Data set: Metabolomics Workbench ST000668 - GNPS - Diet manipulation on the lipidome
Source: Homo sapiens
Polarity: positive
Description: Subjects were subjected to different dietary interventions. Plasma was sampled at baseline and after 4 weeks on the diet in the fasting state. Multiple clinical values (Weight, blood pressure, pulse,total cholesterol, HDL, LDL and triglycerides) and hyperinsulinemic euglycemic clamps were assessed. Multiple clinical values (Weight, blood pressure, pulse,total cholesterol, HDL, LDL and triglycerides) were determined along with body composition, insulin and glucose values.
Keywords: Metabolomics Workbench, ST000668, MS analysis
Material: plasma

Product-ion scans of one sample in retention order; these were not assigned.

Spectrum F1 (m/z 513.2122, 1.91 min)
184.0725: 0.540, 435.1685: 0.048, 457.1488: 0.263, 480.3437: 0.066, 492.3426: 0.062, 510.3546: 1.000, 513.2123: 0.097

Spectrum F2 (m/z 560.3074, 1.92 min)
184.0724: 0.195, 435.1728: 0.051, 457.1509: 0.599, 480.3429: 0.059, 492.3430: 0.054, 501.2363: 0.086, 510.3542: 1.000, 513.2130: 0.206, 513.3605: 0.088, 513.4258: 0.046, 560.3099: 0.541

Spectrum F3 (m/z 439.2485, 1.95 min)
119.0866: 0.081, 129.0507: 0.075, 133.0697: 0.061, 133.0850: 0.057, 135.0797: 0.137, 147.0218: 0.128, 161.1370: 0.083, 165.0304: 0.220, 183.0393: 0.203, 229.0007: 0.289, 298.2330: 0.071, 298.2740: 0.210, 319.1958: 0.284, 337.2054: 0.595, 355.2176: 0.046, 376.3206: 1.000, 379.2149: 0.152, 379.2494: 0.200, 394.2361: 0.065, 417.3335: 0.067, 435.1704: 0.484, 439.2459: 0.298

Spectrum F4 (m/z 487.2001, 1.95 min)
119.0845: 0.117, 135.0821: 0.200, 165.0279: 0.079, 183.0419: 0.127, 207.0999: 0.095, 229.0002: 0.258, 263.1414: 0.057, 298.2667: 0.221, 319.1931: 0.348, 337.2056: 1.000, 353.1242: 0.099, 376.3130: 0.531, 379.2189: 0.154, 379.2602: 0.433, 435.1687: 0.477, 439.2383: 0.252, 439.2581: 0.212, 439.2969: 0.074, 439.3282: 0.111, 439.3797: 0.139, 460.2667: 0.338, 487.1971: 0.582

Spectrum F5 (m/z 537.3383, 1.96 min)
227.1278: 0.041, 327.2013: 0.102, 327.2516: 0.055, 327.2879: 0.076, 371.2433: 0.117, 473.2624: 0.512, 497.3477: 0.057, 526.4302: 0.413, 532.3362: 1.000, 537.3397: 0.415

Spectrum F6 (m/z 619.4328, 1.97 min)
473.2619: 0.088, 526.4315: 0.077, 532.3369: 0.160, 537.3375: 0.156, 575.4115: 1.000, 619.4382: 0.578

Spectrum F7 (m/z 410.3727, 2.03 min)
59.0619: 1.000, 128.1080: 0.063, 133.0884: 0.064, 133.0993: 0.041, 147.1183: 0.045, 151.0960: 0.543, 179.1049: 0.074, 319.2797: 0.066, 336.3240: 0.584, 336.3479: 0.068, 410.3679: 0.188

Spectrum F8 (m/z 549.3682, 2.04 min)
119.0848: 0.263, 120.0882: 0.104, 133.0645: 0.061, 184.0732: 0.041, 263.1273: 0.046, 398.2043: 0.050, 531.2722: 0.098, 531.3846: 1.000, 532.2758: 0.658, 549.3667: 0.265

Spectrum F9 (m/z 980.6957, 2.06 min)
415.2517: 0.201, 532.3338: 0.614, 576.3268: 0.062, 608.3158: 0.055, 614.4811: 1.000, 635.4103: 0.172, 635.4700: 0.072, 980.6874: 0.230

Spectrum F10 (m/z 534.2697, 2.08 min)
184.0731: 0.735, 327.2898: 0.050, 377.0921: 0.042, 433.1538: 0.274, 492.3443: 0.183, 510.3555: 1.000, 534.2742: 0.167

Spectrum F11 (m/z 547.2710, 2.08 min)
59.0626: 0.187, 184.0727: 0.242, 321.0308: 0.054, 327.2891: 0.044, 377.0898: 0.135, 433.1527: 0.682, 475.2709: 0.093, 492.3448: 0.149, 510.3544: 1.000, 534.2773: 0.296, 534.3421: 0.176, 547.2698: 0.354

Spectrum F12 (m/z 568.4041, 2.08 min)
119.0850: 0.131, 133.0646: 0.053, 184.0736: 0.055, 263.1273: 0.123, 397.2013: 0.100, 411.1787: 0.052, 510.3555: 0.241, 531.2726: 1.000, 548.3040: 0.225, 548.3685: 0.094
